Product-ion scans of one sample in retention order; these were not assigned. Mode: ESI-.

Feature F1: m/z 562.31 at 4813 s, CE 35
# m/z (Th);Relative
502.36;1.00

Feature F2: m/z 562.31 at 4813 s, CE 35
# m/z (Th);Relative
502.33;1.00
503.34;0.07

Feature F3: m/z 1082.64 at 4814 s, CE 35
# m/z (Th);Relative
343.40;0.81
618.37;0.97
647.43;0.82
786.52;1.00
797.58;0.57

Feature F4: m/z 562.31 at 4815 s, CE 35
# m/z (Th);Relative
502.30;1.00

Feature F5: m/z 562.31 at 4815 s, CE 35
# m/z (Th);Relative
502.34;1.00
503.39;0.04

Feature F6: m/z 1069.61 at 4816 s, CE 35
# m/z (Th);Relative
773.49;0.19
799.17;1.00
1051.64;0.20

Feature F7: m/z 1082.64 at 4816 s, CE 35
# m/z (Th);Relative
592.40;1.00
828.51;0.51
1022.49;0.42
1028.94;0.42

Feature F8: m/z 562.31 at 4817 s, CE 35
# m/z (Th);Relative
502.31;1.00

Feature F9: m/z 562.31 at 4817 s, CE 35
# m/z (Th);Relative
502.28;1.00
503.30;0.04

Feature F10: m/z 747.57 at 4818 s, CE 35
# m/z (Th);Relative
687.68;1.00

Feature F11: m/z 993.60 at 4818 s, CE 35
# m/z (Th);Relative
476.37;1.00

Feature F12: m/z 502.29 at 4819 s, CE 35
# m/z (Th);Relative
277.24;1.00

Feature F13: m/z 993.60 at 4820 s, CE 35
# m/z (Th);Relative
279.26;0.12
476.30;1.00

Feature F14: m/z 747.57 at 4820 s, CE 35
# m/z (Th);Relative
687.56;1.00

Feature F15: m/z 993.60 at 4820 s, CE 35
# m/z (Th);Relative
279.23;0.12
476.27;1.00
477.32;0.34

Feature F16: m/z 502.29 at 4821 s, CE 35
# m/z (Th);Relative
277.22;1.00

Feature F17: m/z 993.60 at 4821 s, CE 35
# m/z (Th);Relative
279.29;0.07
476.30;1.00

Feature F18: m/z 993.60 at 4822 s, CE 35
# m/z (Th);Relative
279.26;0.06
476.30;1.00
477.34;0.05

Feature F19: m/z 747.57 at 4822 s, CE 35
# m/z (Th);Relative
687.64;1.00

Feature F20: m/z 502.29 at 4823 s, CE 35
# m/z (Th);Relative
277.25;1.00

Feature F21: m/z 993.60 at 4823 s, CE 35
# m/z (Th);Relative
279.23;0.07
476.38;1.00

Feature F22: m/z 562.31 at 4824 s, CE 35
# m/z (Th);Relative
502.38;0.09
503.55;0.29
504.36;1.00

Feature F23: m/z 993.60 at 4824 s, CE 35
# m/z (Th);Relative
279.24;0.12
280.42;0.04
476.25;1.00
477.30;0.93
478.34;0.15

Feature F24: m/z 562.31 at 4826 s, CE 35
# m/z (Th);Relative
502.42;0.08
503.56;0.31
504.35;1.00

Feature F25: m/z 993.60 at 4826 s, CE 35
# m/z (Th);Relative
279.27;0.08
280.31;0.08
476.32;0.91
477.29;1.00
478.42;0.06

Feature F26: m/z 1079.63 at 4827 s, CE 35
# m/z (Th);Relative
749.21;1.00

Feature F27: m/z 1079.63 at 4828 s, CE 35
# m/z (Th);Relative
749.62;1.00
750.61;0.29
802.22;0.13
971.13;0.18

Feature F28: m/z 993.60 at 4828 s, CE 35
# m/z (Th);Relative
279.56;0.08
280.34;0.05
476.34;0.92
477.33;1.00
478.40;0.41

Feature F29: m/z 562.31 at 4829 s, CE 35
# m/z (Th);Relative
502.43;0.11
503.57;0.31
504.35;1.00

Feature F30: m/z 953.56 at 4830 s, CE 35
# m/z (Th);Relative
476.71;1.00

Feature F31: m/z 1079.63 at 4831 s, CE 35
# m/z (Th);Relative
605.55;0.69
700.80;0.49
747.88;1.00
749.75;0.67

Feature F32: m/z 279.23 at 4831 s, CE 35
# m/z (Th);Relative
243.31;0.04
259.26;0.07
261.34;1.00

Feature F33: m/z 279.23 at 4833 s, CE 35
# m/z (Th);Relative
259.17;0.05
261.23;1.00

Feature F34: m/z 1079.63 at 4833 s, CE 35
# m/z (Th);Relative
749.58;1.00
945.69;0.32

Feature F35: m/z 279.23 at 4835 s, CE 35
# m/z (Th);Relative
259.24;0.08
261.33;1.00

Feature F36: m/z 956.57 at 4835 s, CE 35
# m/z (Th);Relative
280.14;0.28
281.23;0.16
476.36;1.00
477.38;0.91
478.46;0.95
665.80;0.17
728.39;0.24
910.65;0.65
920.51;0.15
938.46;0.13

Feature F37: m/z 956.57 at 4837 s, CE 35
# m/z (Th);Relative
280.35;0.11
346.94;0.25
414.22;0.17
438.68;0.07
476.42;1.00
477.35;0.40
479.10;0.07
828.39;0.19
922.55;0.08
940.92;0.19

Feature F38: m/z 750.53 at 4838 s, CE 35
# m/z (Th);Relative
330.48;0.84
421.14;1.00
690.31;0.82

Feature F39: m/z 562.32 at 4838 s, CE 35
# m/z (Th);Relative
502.34;1.00

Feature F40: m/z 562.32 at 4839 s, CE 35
# m/z (Th);Relative
502.35;1.00
503.37;0.08

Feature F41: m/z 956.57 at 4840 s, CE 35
# m/z (Th);Relative
476.72;1.00
477.58;0.35
760.65;0.78
783.32;0.17

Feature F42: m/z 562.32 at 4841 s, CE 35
# m/z (Th);Relative
502.34;1.00

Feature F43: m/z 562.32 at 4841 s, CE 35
# m/z (Th);Relative
502.33;1.00
503.31;0.14

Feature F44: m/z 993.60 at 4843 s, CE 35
# m/z (Th);Relative
279.33;0.08
476.44;1.00

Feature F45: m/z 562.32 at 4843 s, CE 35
# m/z (Th);Relative
502.31;1.00

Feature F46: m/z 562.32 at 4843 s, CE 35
# m/z (Th);Relative
502.35;1.00
503.29;0.08

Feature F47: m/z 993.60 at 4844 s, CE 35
# m/z (Th);Relative
279.26;0.08
476.29;1.00

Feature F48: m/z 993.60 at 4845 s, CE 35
# m/z (Th);Relative
279.22;0.08
476.28;1.00

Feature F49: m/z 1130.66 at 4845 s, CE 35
# m/z (Th);Relative
983.33;1.00
1068.70;0.63
1111.77;0.46

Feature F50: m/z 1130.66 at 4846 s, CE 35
# m/z (Th);Relative
476.23;1.00
803.22;0.21
1111.80;0.33

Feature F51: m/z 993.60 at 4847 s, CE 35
# m/z (Th);Relative
279.15;0.08
476.29;1.00

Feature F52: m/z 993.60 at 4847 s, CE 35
# m/z (Th);Relative
279.17;0.07
476.31;1.00
477.28;0.11

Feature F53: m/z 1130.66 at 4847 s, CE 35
# m/z (Th);Relative
776.44;1.00

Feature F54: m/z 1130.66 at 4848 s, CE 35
# m/z (Th);Relative
476.35;0.45
836.33;0.17
971.77;0.46
1111.90;1.00

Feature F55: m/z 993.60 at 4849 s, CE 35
# m/z (Th);Relative
279.27;0.08
476.32;1.00
477.35;0.27

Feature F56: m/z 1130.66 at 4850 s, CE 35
# m/z (Th);Relative
380.12;0.18
476.23;1.00
477.50;0.15
796.84;0.04
1092.38;0.12

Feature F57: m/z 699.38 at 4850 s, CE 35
# m/z (Th);Relative
397.13;0.07
653.25;1.00

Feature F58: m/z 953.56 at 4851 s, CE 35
# m/z (Th);Relative
476.24;1.00

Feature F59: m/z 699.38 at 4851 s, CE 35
# m/z (Th);Relative
397.06;0.05
653.20;1.00

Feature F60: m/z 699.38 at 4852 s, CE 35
# m/z (Th);Relative
281.35;0.09
283.45;0.14
284.42;0.06
293.03;0.05
397.65;0.14
416.18;0.07
419.62;0.25
420.35;0.07
435.28;0.08
436.17;0.09
437.50;0.10
629.55;0.06
653.22;0.30
654.33;1.00
664.34;0.08
682.21;0.08

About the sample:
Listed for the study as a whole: food metagenome, blank sample
Acquired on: LTQ-FT (Thermo Fisher Scientific)
Sample: food: Bread; organism: food metagenome
Study: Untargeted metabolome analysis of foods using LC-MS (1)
